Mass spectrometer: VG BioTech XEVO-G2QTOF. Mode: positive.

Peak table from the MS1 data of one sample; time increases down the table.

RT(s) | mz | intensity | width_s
242 | 130.963 | 2.6e2 | 4
242 | 857.331 | 2.2e2 | 6
242 | 186.952 | 1.4e2 | 2
242 | 916.658 | 1.4e2 | 2
242 | 171.994 | 1.3e2 | 11
243 | 733.722 | 3.6e2 | 4
243 | 734.118 | 3.0e2 | 2
243 | 572.277 | 2.9e2 | 3
243 | 734.335 | 2.3e2 | 2
243 | 916.258 | 1.3e2 | 17
243 | 777.254 | 3.2e2 | 5
243 | 221.152 | 2.6e2 | 4
243 | 572.259 | 2.4e2 | 4
243 | 175.143 | 1.6e2 | 4
243 | 129.128 | 1.4e2 | 3
243 | 610.297 | 1.4e2 | 2
244 | 224.168 | 3.3e2 | 9
244 | 518.014 | 3.3e2 | 2
244 | 205.120 | 1.4e2 | 10
245 | 137.093 | 2.3e2 | 3
245 | 347.122 | 2.3e2 | 3
245 | 779.260 | 1.4e2 | 3
246 | 427.173 | 1.9e2 | 7
246 | 211.171 | 1.9e2 | 4
247 | 182.985 | 3.5e2 | 6
247 | 450.058 | 2.8e2 | 4
247 | 533.255 | 1.8e2 | 6
249 | 449.062 | 2.3e2 | 8
249 | 544.055 | 1.7e2 | 8
250 | 130.007 | 2.5e2 | 4
250 | 111.022 | 2.1e2 | 9
250 | 221.154 | 1.6e2 | 9
250 | 176.153 | 1.5e2 | 7
250 | 225.152 | 2.4e2 | 4
250 | 476.198 | 1.6e2 | 6
250 | 181.121 | 1.6e2 | 14
250 | 840.288 | 1.4e2 | 3
251 | 205.125 | 2.1e2 | 7
251 | 130.965 | 2.6e2 | 26
252 | 447.100 | 1.5e2 | 3
252 | 233.155 | 1.3e2 | 2
252 | 235.171 | 1.3e2 | 3
252 | 576.267 | 1.2e2 | 4
252 | 823.306 | 2.4e2 | 4
252 | 344.145 | 2.3e2 | 5
252 | 507.213 | 2.2e2 | 3
252 | 357.100 | 2.2e2 | 8
252 | 596.195 | 2.0e2 | 5
252 | 549.189 | 1.7e2 | 3
252 | 839.328 | 1.6e2 | 4
252 | 112.018 | 1.6e2 | 15
252 | 344.151 | 3.3e2 | 2
252 | 130.008 | 2.9e2 | 2
252 | 221.151 | 1.8e2 | 4
252 | 191.107 | 1.4e2 | 12
253 | 836.291 | 3.2e2 | 4
253 | 215.106 | 2.2e2 | 9
254 | 251.126 | 2.4e2 | 5
254 | 177.055 | 2.3e2 | 4
254 | 469.142 | 1.8e2 | 10
254 | 221.159 | 1.2e2 | 5
254 | 187.115 | 1.2e2 | 6
254 | 549.165 | 4.3e2 | 4
254 | 357.106 | 2.5e2 | 2
254 | 636.262 | 2.3e2 | 7
254 | 209.120 | 1.1e2 | 5
255 | 435.168 | 2.9e2 | 2
255 | 636.246 | 2.8e2 | 5
255 | 357.091 | 2.1e2 | 4
255 | 407.155 | 1.7e2 | 6
255 | 154.991 | 1.6e2 | 5
255 | 625.187 | 2.6e2 | 6
255 | 705.232 | 2.5e2 | 4
255 | 355.110 | 1.9e2 | 6
256 | 371.141 | 3.0e2 | 5
257 | 111.023 | 1.7e2 | 5
257 | 197.113 | 1.6e2 | 7
257 | 387.201 | 1.4e2 | 5
258 | 197.117 | 2.5e2 | 7
258 | 151.114 | 2.3e2 | 7
258 | 225.146 | 2.3e2 | 5
258 | 591.159 | 2.2e2 | 4
259 | 651.225 | 2.8e2 | 3
259 | 195.137 | 1.6e2 | 4
259 | 189.128 | 1.4e2 | 9
260 | 207.138 | 4.4e2 | 10
260 | 355.100 | 1.2e2 | 7
260 | 401.156 | 4.1e2 | 2
260 | 638.160 | 3.8e2 | 3
260 | 179.104 | 1.5e2 | 5
260 | 355.117 | 1.2e2 | 5
261 | 651.243 | 2.1e2 | 4
261 | 595.205 | 1.4e2 | 9
261 | 219.137 | 1.2e2 | 14
261 | 465.102 | 1.1e2 | 6
261 | 511.202 | 3.5e2 | 6
261 | 393.182 | 1.3e2 | 6
261 | 225.149 | 1.2e2 | 8
262 | 563.184 | 3.3e2 | 7
262 | 652.231 | 2.1e2 | 8
